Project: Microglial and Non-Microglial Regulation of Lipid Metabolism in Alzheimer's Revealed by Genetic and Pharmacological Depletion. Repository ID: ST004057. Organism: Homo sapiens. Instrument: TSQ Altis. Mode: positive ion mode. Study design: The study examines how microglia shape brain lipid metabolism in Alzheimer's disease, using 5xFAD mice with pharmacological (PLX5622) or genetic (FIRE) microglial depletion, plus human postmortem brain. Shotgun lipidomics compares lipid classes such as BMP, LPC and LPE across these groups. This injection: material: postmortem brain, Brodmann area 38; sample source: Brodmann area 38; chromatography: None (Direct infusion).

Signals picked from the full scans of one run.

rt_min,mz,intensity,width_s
5.46,717.2,1.9e5,8
5.48,671.0,2.6e5,8
5.48,978.1,2.3e5,11
5.48,729.2,1.9e5,8
5.49,928.3,2.3e5,17
5.49,999.4,2.3e5,42
5.49,873.5,2.0e5,7
5.50,823.3,2.5e5,10
5.50,602.4,2.4e5,17
5.50,933.9,2.3e5,15
5.50,983.0,1.7e5,6
5.52,716.5,2.5e5,11
5.52,976.2,2.5e5,30
5.52,882.1,2.3e5,10
5.52,608.8,2.1e5,6
5.53,878.8,2.8e5,14
5.53,639.9,2.2e5,7
5.54,886.0,2.9e5,13
5.54,825.2,2.4e5,7
5.54,955.4,2.3e5,9
5.54,690.1,2.3e5,16
5.56,858.2,2.7e5,22
5.56,934.2,2.5e5,15
5.56,973.3,2.5e5,16
5.56,907.7,2.4e5,22
5.56,645.9,2.3e5,18
5.56,972.1,2.2e5,10
5.56,843.9,1.8e5,7
5.57,968.9,2.6e5,15
5.57,985.5,2.3e5,13
5.57,965.1,2.2e5,16
5.57,602.0,1.5e5,6
5.58,889.0,2.3e5,10
5.58,698.2,2.3e5,9
5.58,987.7,2.3e5,32
5.60,887.2,2.9e5,9
5.60,685.2,2.8e5,7
5.60,891.5,2.8e5,26
5.60,677.4,2.8e5,21
5.60,955.8,2.6e5,14
